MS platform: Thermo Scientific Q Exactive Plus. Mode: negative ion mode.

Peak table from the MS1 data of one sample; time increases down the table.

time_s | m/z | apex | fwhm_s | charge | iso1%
339 | 625.3840 | 8.0e4 | 3 | 1 | 38
339 | 755.4558 | 1.1e5 | 3 | 1 | 44
340 | 304.1042 | 1.4e5 | 5 | 1 | 14
340 | 233.0070 | 1.9e5 | 4 | 1 | 10
340 | 359.2191 | 1.2e5 | 4 | 1 | 18
341 | 249.9972 | 1.4e5 | 4 | 1 | 9
341 | 327.0522 | 1.3e5 | 3 | - | -
341 | 262.1281 | 1.1e5 | 31 | 1 | 10
341 | 96.9601 | 1.1e5 | 19 | - | -
341 | 374.1613 | 8.7e4 | 3 | 1 | 20
341 | 391.2090 | 2.3e5 | 4 | 1 | 18
342 | 401.2046 | 1.8e5 | 3 | 1 | 20
342 | 353.1458 | 1.6e5 | 3 | 1 | 14
343 | 243.1717 | 4.2e5 | 4 | 1 | 12
343 | 300.1933 | 8.1e4 | 4 | 1 | 18
344 | 201.1136 | 1.1e5 | 4 | 1 | 12
344 | 399.1889 | 7.9e4 | 4 | 1 | 18
345 | 304.1229 | 8.3e4 | 3 | 1 | 23
346 | 146.0614 | 9.0e4 | 4 | - | -
347 | 190.0513 | 1.4e5 | 4 | 1 | 10
347 | 561.2321 | 1.1e5 | 3 | 1 | 30
347 | 89.0245 | 8.6e5 | 4 | - | -
347 | 345.2032 | 9.2e4 | 4 | 1 | 23
348 | 385.0603 | 6.9e5 | 3 | 1 | 16
349 | 304.1043 | 1.2e5 | 6 | - | -
349 | 264.0917 | 1.2e5 | 3 | - | -
350 | 279.1089 | 2.3e5 | 4 | 1 | 10
350 | 332.1258 | 1.9e5 | 3 | 1 | 18
350 | 363.1203 | 1.7e5 | 3 | 1 | 16
351 | 472.9214 | 1.6e5 | 3 | 1 | 17
351 | 470.9236 | 8.0e4 | 4 | - | -
351 | 475.2403 | 9.3e4 | 8 | 1 | 26
352 | 216.0305 | 8.2e4 | 11 | 1 | 15
353 | 307.0863 | 1.4e5 | 5 | 1 | 13
353 | 137.0246 | 3.3e5 | 4 | 1 | 7
353 | 254.0498 | 1.8e5 | 3 | 1 | 10
353 | 513.1635 | 1.1e5 | 3 | 1 | 25
353 | 210.0598 | 9.0e4 | 3 | - | -
354 | 209.0459 | 4.3e5 | 4 | 1 | 10
354 | 172.0983 | 2.2e5 | 5 | 1 | 8
354 | 401.1095 | 1.1e5 | 6 | 1 | 19
354 | 260.1145 | 7.8e4 | 5 | - | -
355 | 376.1535 | 1.4e5 | 5 | 1 | 20
355 | 504.1785 | 8.9e4 | 3 | 1 | 24
355 | 421.1371 | 8.1e5 | 3 | 1 | 19
355 | 341.0679 | 2.9e5 | 3 | 1 | 12
355 | 438.1272 | 2.9e5 | 3 | 1 | 18
355 | 375.1316 | 1.8e5 | 3 | 1 | 15
355 | 255.0888 | 1.4e5 | 3 | 1 | 15
355 | 236.0569 | 9.7e4 | 3 | 1 | 12
356 | 157.0509 | 1.9e5 | 3 | 1 | 7
356 | 163.0438 | 2.1e5 | 5 | 1 | 8
357 | 89.0245 | 8.3e5 | 10 | - | -
357 | 425.1065 | 1.1e5 | 3 | 1 | 16
358 | 289.0723 | 8.5e4 | 3 | - | -
358 | 302.1515 | 7.9e4 | 4 | - | -
358 | 301.1773 | 2.4e5 | 3 | 1 | 15
358 | 225.0772 | 1.1e5 | 3 | 1 | 14
358 | 214.8804 | 7.8e4 | 23 | - | -
359 | 261.1347 | 8.4e4 | 3 | - | -
359 | 220.0618 | 8.0e5 | 4 | 1 | 11
359 | 348.1669 | 2.7e5 | 3 | 1 | 16
359 | 331.1767 | 1.1e5 | 3 | 1 | 17
360 | 112.9857 | 7.0e5 | 15 | - | -
360 | 229.0985 | 4.8e5 | 4 | 1 | 13
360 | 175.0978 | 2.8e5 | 3 | 1 | 9
361 | 243.1716 | 3.6e5 | 3 | 1 | 13
361 | 243.0811 | 3.6e5 | 4 | - | -
361 | 254.1038 | 3.4e5 | 4 | 1 | 13
361 | 427.2339 | 1.1e5 | 4 | 1 | 20
362 | 131.0657 | 9.6e4 | 6 | - | -
363 | 287.1038 | 1.6e5 | 3 | 1 | 15
364 | 85.0659 | 3.0e5 | 9 | 1 | 6
364 | 131.0663 | 1.8e5 | 8 | - | -
364 | 315.1928 | 1.6e5 | 5 | 1 | 19
364 | 216.0491 | 1.5e5 | 9 | - | -
364 | 285.1323 | 1.1e5 | 4 | 1 | 14
365 | 397.1717 | 1.6e5 | 4 | 1 | 22
366 | 437.1501 | 5.1e5 | 4 | 1 | 22
366 | 345.2111 | 9.9e4 | 6 | 1 | 21
366 | 486.2572 | 8.2e4 | 4 | 1 | 29
367 | 241.1197 | 1.1e5 | 4 | 1 | 13
368 | 563.1409 | 8.0e4 | 5 | 1 | 27
368 | 227.1292 | 1.2e5 | 4 | - | -
369 | 301.1771 | 1.6e5 | 4 | 1 | 16
369 | 250.0724 | 1.1e5 | 4 | - | -
370 | 160.0405 | 5.5e5 | 3 | - | -
370 | 203.0928 | 3.0e5 | 3 | 1 | 9
370 | 116.9285 | 3.3e5 | 5 | - | -
370 | 596.3052 | 1.2e5 | 3 | 1 | 29
370 | 519.2663 | 1.1e5 | 8 | 1 | 28
371 | 163.0402 | 3.3e5 | 18 | - | -
371 | 473.2242 | 1.5e5 | 3 | 1 | 23
371 | 158.0824 | 8.2e4 | 9 | - | -
372 | 277.1559 | 1.9e5 | 3 | 1 | 17
372 | 839.0733 | 1.4e5 | 3 | - | -
372 | 436.9748 | 1.3e5 | 4 | 1 | 20
372 | 539.9302 | 1.1e5 | 4 | 1 | 21
372 | 512.9942 | 1.0e5 | 5 | 1 | 23
372 | 514.9405 | 9.9e4 | 3 | 1 | 17
372 | 696.1498 | 9.1e4 | 4 | 1 | 40
372 | 494.9327 | 7.7e4 | 3 | - | -
373 | 430.9842 | 9.3e5 | 4 | 1 | 13
373 | 480.0238 | 7.4e5 | 4 | 1 | 18
373 | 509.0004 | 3.6e5 | 5 | 1 | 15
373 | 399.0010 | 3.1e5 | 3 | 1 | 15
373 | 484.0175 | 2.5e5 | 3 | 1 | 29
373 | 829.0201 | 1.4e5 | 3 | 1 | 30
373 | 795.0397 | 1.3e5 | 2 | 1 | 20
373 | 856.0647 | 1.2e5 | 3 | 1 | 26
373 | 793.0421 | 1.2e5 | 3 | - | -
373 | 841.0707 | 1.1e5 | 3 | 1 | 14
373 | 698.1470 | 1.1e5 | 4 | 1 | 33
373 | 605.0970 | 8.7e4 | 3 | 1 | 31
373 | 512.9433 | 8.5e4 | 4 | 1 | 17
373 | 833.0143 | 8.0e4 | 3 | - | -
373 | 485.0392 | 7.8e4 | 3 | - | -
373 | 827.0228 | 7.7e4 | 3 | - | -
373 | 239.0927 | 6.9e5 | 4 | 1 | 16
373 | 531.0801 | 3.8e5 | 3 | 1 | 22
373 | 583.0219 | 2.5e5 | 4 | 1 | 22
373 | 273.0884 | 2.0e5 | 3 | 1 | 16
373 | 587.0159 | 9.1e4 | 4 | 1 | 25
374 | 221.0457 | 3.2e5 | 4 | 1 | 13
374 | 346.1412 | 1.1e5 | 10 | - | -
374 | 89.0245 | 9.6e5 | 20 | - | -
374 | 199.0590 | 3.5e5 | 4 | 1 | 7
374 | 356.1103 | 3.1e5 | 3 | 1 | 15
374 | 275.9941 | 1.4e5 | 4 | - | -
374 | 285.1323 | 1.3e5 | 3 | 1 | 10
374 | 341.1609 | 1.2e5 | 4 | 1 | 21
374 | 432.2143 | 1.1e5 | 4 | 1 | 32
374 | 263.1503 | 1.1e5 | 3 | - | -
374 | 316.0617 | 8.1e4 | 2 | - | -
375 | 230.9964 | 1.3e5 | 4 | - | -
375 | 231.5494 | 1.7e5 | 12 | 2 | 20
376 | 172.0981 | 3.0e5 | 8 | 1 | 10
377 | 116.9286 | 3.4e5 | 5 | - | -
378 | 230.1037 | 3.4e5 | 4 | 1 | 11
378 | 277.0697 | 1.0e5 | 3 | 1 | 10
379 | 255.0878 | 2.2e5 | 3 | 1 | 12
379 | 325.1521 | 1.2e5 | 3 | 1 | 14
379 | 272.0780 | 1.0e5 | 3 | 1 | 11
379 | 413.1106 | 8.7e4 | 3 | 1 | 22
379 | 321.1460 | 1.5e5 | 5 | 1 | 17
379 | 377.1360 | 1.1e5 | 4 | 1 | 21
380 | 652.7931 | 1.4e5 | 3 | 2 | 58
380 | 563.1413 | 9.2e4 | 4 | 1 | 30
380 | 344.1289 | 8.1e4 | 4 | 1 | 18
381 | 456.9266 | 9.3e5 | 4 | 1 | 15
381 | 454.9288 | 4.7e5 | 4 | 1 | 14
381 | 323.1353 | 3.0e5 | 4 | 1 | 11
382 | 143.0716 | 1.4e5 | 6 | - | -
383 | 303.0879 | 4.6e5 | 4 | 1 | 17
383 | 190.0513 | 8.4e5 | 4 | 1 | 10
383 | 182.0826 | 4.1e5 | 4 | 1 | 10
384 | 89.0246 | 8.3e5 | 2 | - | -
384 | 146.9662 | 3.5e5 | 14 | - | -
384 | 261.5783 | 1.2e5 | 5 | 2 | 24
384 | 230.1401 | 6.2e5 | 3 | 1 | 12
384 | 461.1672 | 1.8e5 | 3 | 1 | 23
384 | 293.1360 | 8.5e4 | 4 | - | -
385 | 195.0778 | 1.2e5 | 4 | 1 | 10
386 | 271.9851 | 1.6e5 | 4 | 1 | 8
386 | 378.1676 | 1.3e5 | 3 | 1 | 17
386 | 107.0502 | 1.1e5 | 5 | - | -
386 | 277.1561 | 8.2e4 | 3 | 1 | 13
386 | 441.1983 | 1.1e5 | 3 | 1 | 18
386 | 563.2926 | 9.6e4 | 9 | - | -
387 | 427.2340 | 1.5e5 | 4 | 1 | 29
389 | 517.2507 | 2.2e5 | 3 | 1 | 28
389 | 146.9661 | 3.8e5 | 2 | - | -
389 | 197.8082 | 8.2e4 | 6 | - | -
390 | 375.1121 | 7.6e4 | 3 | 1 | 16
390 | 357.2147 | 8.6e4 | 5 | 1 | 17
391 | 89.0246 | 8.3e5 | 3 | - | -
391 | 358.1988 | 3.9e5 | 3 | 1 | 16
391 | 116.9286 | 3.5e5 | 25 | - | -
391 | 230.1037 | 1.9e5 | 3 | 1 | 11
391 | 207.0666 | 1.6e5 | 3 | 1 | 12
392 | 201.1136 | 2.0e5 | 4 | 1 | 10
392 | 239.0928 | 2.6e5 | 3 | 1 | 12
392 | 295.1191 | 1.4e5 | 6 | 1 | 17
393 | 112.9857 | 7.1e5 | 23 | - | -
393 | 322.0967 | 3.2e5 | 3 | 1 | 15
394 | 146.9661 | 4.2e5 | 3 | - | -
394 | 383.0446 | 1.5e5 | 3 | 1 | 16
394 | 372.2144 | 1.2e5 | 3 | 1 | 14
394 | 215.0928 | 1.5e5 | 4 | 1 | 11
394 | 330.2038 | 9.1e4 | 4 | 1 | 17
396 | 247.1191 | 4.1e5 | 3 | 1 | 11
396 | 698.3373 | 3.9e5 | 4 | 1 | 36
396 | 183.0302 | 9.6e4 | 4 | 1 | 8
397 | 116.0507 | 2.9e5 | 4 | - | -
397 | 188.0357 | 2.3e5 | 5 | 1 | 9
398 | 490.1985 | 1.6e5 | 3 | 1 | 22
399 | 522.1670 | 5.8e5 | 3 | 1 | 23
400 | 231.5494 | 5.5e5 | 6 | 2 | 18
400 | 250.1089 | 1.4e5 | 3 | 1 | 14
400 | 486.2574 | 1.2e5 | 3 | 1 | 25
401 | 438.2402 | 1.3e5 | 3 | 1 | 28
402 | 607.3192 | 8.5e4 | 9 | 1 | 30
403 | 332.1621 | 3.4e5 | 15 | 1 | 19
403 | 277.1561 | 3.0e5 | 3 | 1 | 16
403 | 372.2140 | 1.5e5 | 3 | 1 | 15
403 | 314.2090 | 8.6e4 | 3 | 1 | 15
403 | 357.2148 | 8.0e4 | 3 | 1 | 17
403 | 503.1535 | 1.1e5 | 3 | 1 | 26
403 | 152.0719 | 8.2e4 | 9 | 1 | 9
404 | 211.0615 | 1.2e5 | 6 | 1 | 11
404 | 520.2519 | 1.2e5 | 3 | 1 | 27
404 | 485.2247 | 9.8e4 | 3 | 1 | 23
404 | 112.9857 | 7.5e5 | 6 | - | -
405 | 146.9661 | 3.8e5 | 4 | - | -
405 | 371.2194 | 1.7e5 | 3 | 1 | 16
405 | 547.2978 | 1.3e5 | 3 | 1 | 26
405 | 197.8083 | 9.1e4 | 3 | - | -
405 | 195.8112 | 7.8e4 | 3 | - | -
405 | 561.2771 | 2.9e5 | 3 | 1 | 28
405 | 564.2879 | 8.0e4 | 3 | 1 | 23
406 | 165.0559 | 5.7e5 | 2 | - | -
406 | 367.1615 | 2.9e5 | 3 | 1 | 16
406 | 161.0458 | 1.3e5 | 18 | 1 | 7
406 | 202.1089 | 8.6e4 | 4 | - | -
406 | 89.0245 | 8.0e5 | 5 | - | -
406 | 326.1363 | 1.1e5 | 3 | - | -
406 | 117.0558 | 9.6e4 | 52 | - | -
407 | 358.1989 | 5.5e5 | 3 | 1 | 16
407 | 333.1098 | 1.1e5 | 3 | 1 | 16
407 | 217.1084 | 3.3e5 | 3 | 1 | 10
407 | 206.0826 | 2.5e5 | 3 | 1 | 12
408 | 585.3260 | 2.3e5 | 3 | 1 | 30
409 | 163.0403 | 8.1e4 | 4 | - | -
410 | 166.0592 | 3.3e5 | 4 | - | -
411 | 227.1292 | 1.4e5 | 8 | - | -
412 | 765.5344 | 5.6e5 | 3 | 1 | 43
412 | 327.0725 | 2.1e5 | 3 | 1 | 13
413 | 367.1513 | 1.4e5 | 6 | 1 | 22
413 | 384.1414 | 1.3e5 | 6 | 1 | 19
414 | 172.0982 | 1.2e5 | 4 | 1 | 10
414 | 505.2118 | 9.3e4 | 6 | 1 | 28
414 | 146.9661 | 4.4e5 | 9 | - | -
414 | 447.2616 | 9.6e4 | 3 | 1 | 29
414 | 259.1454 | 9.5e4 | 7 | 1 | 16
415 | 184.0981 | 1.5e5 | 4 | 1 | 9
416 | 651.3448 | 7.7e4 | 9 | 1 | 34
416 | 230.1036 | 1.5e5 | 4 | 1 | 13
416 | 320.1539 | 1.1e5 | 3 | - | -
417 | 544.2451 | 3.7e5 | 4 | 1 | 24
417 | 247.1189 | 1.1e5 | 3 | 1 | 14
417 | 358.1986 | 4.6e5 | 3 | 1 | 16
417 | 303.6069 | 1.1e5 | 4 | 2 | 33
418 | 456.2176 | 1.2e5 | 3 | 1 | 22
419 | 116.9286 | 3.7e5 | 18 | - | -
419 | 473.1715 | 1.4e5 | 3 | 1 | 21
419 | 195.0665 | 8.0e5 | 3 | 1 | 11
419 | 326.1361 | 8.0e4 | 3 | - | -
420 | 591.3236 | 3.1e5 | 3 | 1 | 27
420 | 443.1747 | 2.5e5 | 3 | 1 | 21
420 | 608.3138 | 1.7e5 | 3 | 1 | 22
420 | 187.8612 | 1.4e5 | 27 | - | -
420 | 214.8803 | 1.8e5 | 59 | - | -
420 | 289.9208 | 9.6e4 | 5 | - | -
420 | 189.8583 | 8.9e4 | 36 | - | -
420 | 622.2929 | 8.0e4 | 4 | 1 | 29
421 | 119.0502 | 7.5e5 | 4 | 1 | 7
421 | 233.0433 | 5.5e5 | 5 | 1 | 12
421 | 605.3029 | 4.4e5 | 3 | 1 | 29
421 | 331.1189 | 3.1e5 | 3 | 1 | 22
421 | 309.9784 | 1.7e5 | 4 | - | -
421 | 792.2684 | 1.6e5 | 3 | 1 | 39
421 | 264.9806 | 1.4e5 | 5 | 1 | 10
421 | 323.1361 | 1.3e5 | 3 | 1 | 11
421 | 529.2504 | 1.1e5 | 3 | 1 | 25
421 | 384.0302 | 8.9e4 | 3 | 1 | 24
421 | 89.0245 | 8.8e5 | 10 | - | -
421 | 112.9857 | 8.1e5 | 17 | - | -
421 | 250.0335 | 2.9e5 | 5 | 1 | 11
421 | 353.1007 | 2.2e5 | 3 | 1 | 18
422 | 461.1854 | 1.2e5 | 3 | 1 | 29
423 | 146.9661 | 4.7e5 | 9 | - | -
423 | 447.2616 | 9.5e4 | 3 | 1 | 24
424 | 175.0436 | 9.6e4 | 5 | - | -
425 | 299.1139 | 1.3e5 | 3 | 1 | 18
425 | 261.1347 | 1.2e5 | 3 | 1 | 12
425 | 225.1135 | 8.5e4 | 4 | 1 | 16
425 | 211.0615 | 5.2e5 | 4 | 1 | 11
425 | 121.0660 | 3.5e5 | 4 | 1 | 7
427 | 116.9286 | 3.4e5 | 5 | - | -
427 | 411.1876 | 1.3e5 | 3 | 1 | 18
427 | 283.1554 | 8.0e4 | 5 | 1 | 15
428 | 146.9661 | 4.8e5 | 3 | - | -
428 | 145.0872 | 1.6e5 | 4 | 1 | 6
428 | 248.0931 | 8.9e4 | 4 | 1 | 18
429 | 206.0825 | 6.1e5 | 3 | 1 | 12
430 | 203.1293 | 1.3e5 | 3 | 1 | 11
430 | 174.0563 | 1.2e5 | 7 | 1 | 9
430 | 244.1194 | 8.2e4 | 4 | 1 | 14
431 | 241.8993 | 1.1e5 | 61 | - | -
433 | 146.9662 | 5.2e5 | 3 | - | -
433 | 116.9287 | 3.7e5 | 2 | - | -
433 | 244.0652 | 1.7e5 | 4 | 1 | 14
433 | 288.1821 | 1.2e5 | 3 | 1 | 17
433 | 426.1891 | 9.9e4 | 3 | 1 | 21
433 | 305.1036 | 8.6e4 | 3 | 1 | 16
433 | 197.8083 | 7.7e4 | 9 | - | -
433 | 635.3500 | 5.6e5 | 3 | 1 | 30
433 | 431.2225 | 2.5e5 | 3 | 1 | 23
433 | 652.3402 | 2.1e5 | 3 | 1 | 29
434 | 253.0721 | 4.3e5 | 3 | 1 | 13
434 | 649.3294 | 3.8e5 | 4 | 1 | 31
434 | 389.1246 | 1.1e5 | 3 | 1 | 20
435 | 164.0356 | 9.4e4 | 3 | - | -
436 | 468.2467 | 6.5e5 | 3 | 1 | 24
436 | 218.0860 | 4.8e5 | 4 | 1 | 9
436 | 531.2426 | 1.6e5 | 3 | 1 | 23
436 | 186.1138 | 1.6e5 | 6 | - | -
436 | 299.1980 | 8.5e4 | 3 | 1 | 16
437 | 286.0936 | 1.7e5 | 4 | 1 | 13
437 | 224.0931 | 8.1e4 | 4 | - | -
437 | 273.1347 | 1.5e5 | 3 | 1 | 14
437 | 392.1835 | 1.0e5 | 3 | 1 | 18
437 | 193.0509 | 9.9e4 | 4 | - | -
438 | 362.1647 | 1.4e5 | 3 | 1 | 22
438 | 245.0934 | 2.0e5 | 4 | 1 | 14
438 | 198.1139 | 1.2e5 | 4 | 1 | 14
438 | 446.2220 | 1.0e5 | 11 | 1 | 24
438 | 255.1241 | 8.0e4 | 3 | 1 | 14
439 | 116.9286 | 3.8e5 | 7 | - | -
439 | 223.0615 | 2.5e5 | 4 | 1 | 12
439 | 427.2340 | 2.0e5 | 3 | 1 | 23
439 | 358.1444 | 8.6e4 | 3 | - | -
439 | 444.2241 | 7.7e4 | 3 | 1 | 18
439 | 305.1510 | 7.1e5 | 3 | 1 | 17
440 | 246.0752 | 2.9e5 | 10 | 2 | 26
440 | 171.0665 | 1.7e5 | 4 | 1 | 8
440 | 505.1404 | 3.1e5 | 3 | 1 | 23
441 | 361.2235 | 3.2e5 | 13 | 1 | 20
441 | 666.3195 | 8.1e4 | 10 | - | -
442 | 248.0932 | 2.4e5 | 4 | 1 | 14
444 | 186.1137 | 2.0e5 | 4 | 1 | 9
444 | 331.1401 | 8.2e4 | 4 | - | -
445 | 145.0871 | 6.1e5 | 4 | 1 | 8
446 | 696.3658 | 2.8e5 | 3 | 1 | 35
446 | 353.0144 | 1.3e5 | 3 | 1 | 21
446 | 838.4929 | 1.2e5 | 3 | 1 | 50
446 | 455.2131 | 8.2e4 | 3 | 1 | 23
447 | 271.0613 | 1.3e5 | 3 | - | -
447 | 693.3549 | 4.2e5 | 5 | 1 | 32
447 | 710.3450 | 9.9e4 | 3 | 1 | 38
448 | 317.1508 | 1.1e5 | 3 | - | -
448 | 386.1063 | 9.4e4 | 3 | 1 | 17
448 | 116.9286 | 5.0e5 | 20 | - | -
449 | 272.0542 | 8.7e5 | 7 | 1 | 14
449 | 348.9891 | 2.6e5 | 5 | - | -
449 | 384.1963 | 2.1e5 | 3 | 1 | 17
449 | 688.3235 | 1.4e5 | 44 | 1 | 40
449 | 287.1501 | 1.1e5 | 4 | - | -
449 | 617.3022 | 9.7e4 | 10 | 1 | 29
449 | 509.0654 | 9.7e4 | 4 | 1 | 30
449 | 516.1001 | 7.7e4 | 4 | - | -
449 | 289.0443 | 8.3e5 | 5 | 1 | 13
449 | 158.0612 | 7.7e5 | 4 | - | -
449 | 668.1325 | 3.2e5 | 3 | 1 | 32
449 | 267.0623 | 3.0e5 | 4 | 1 | 11
449 | 205.0647 | 2.8e5 | 4 | - | -
449 | 186.0561 | 2.8e5 | 3 | 1 | 8
449 | 303.9916 | 2.6e5 | 4 | 1 | 13
449 | 667.1255 | 2.4e5 | 3 | - | -
449 | 344.9947 | 2.3e5 | 4 | 1 | 16
449 | 474.0521 | 2.2e5 | 3 | 1 | 25
449 | 116.0505 | 2.2e5 | 4 | - | -
449 | 289.0830 | 2.0e5 | 4 | 1 | 14
449 | 952.6123 | 2.0e5 | 4 | 1 | 47
449 | 462.0519 | 1.9e5 | 4 | 1 | 39
449 | 142.0662 | 1.5e5 | 3 | - | -
449 | 302.0435 | 1.4e5 | 3 | 1 | 17
449 | 250.0723 | 1.3e5 | 4 | 1 | 13
449 | 130.0662 | 1.2e5 | 4 | - | -
449 | 349.9976 | 9.8e4 | 11 | - | -
449 | 117.0557 | 9.8e4 | 131 | - | -
449 | 658.1779 | 9.6e4 | 3 | 1 | 38
449 | 311.9995 | 9.3e4 | 6 | - | -
449 | 526.0552 | 8.7e4 | 4 | 1 | 24
449 | 303.0989 | 8.2e4 | 3 | - | -
449 | 433.0987 | 7.8e4 | 3 | - | -
450 | 244.0828 | 3.4e5 | 4 | 1 | 11
450 | 84.0090 | 8.6e4 | 5 | - | -
450 | 852.4729 | 8.1e4 | 5 | 1 | 48
451 | 645.2234 | 1.6e5 | 5 | 1 | 39
451 | 262.1120 | 1.1e5 | 3 | - | -
451 | 642.1675 | 1.0e5 | 3 | 1 | 31
451 | 112.9856 | 8.5e5 | 21 | - | -
451 | 503.1453 | 3.2e5 | 3 | 1 | 25
451 | 579.1718 | 1.9e5 | 3 | 1 | 32
451 | 625.1773 | 1.4e5 | 3 | 1 | 34
452 | 146.9660 | 7.0e5 | 3 | - | -
452 | 508.1370 | 9.8e4 | 3 | 1 | 23
452 | 263.1503 | 8.7e4 | 10 | - | -
453 | 245.0932 | 2.8e5 | 4 | 1 | 15
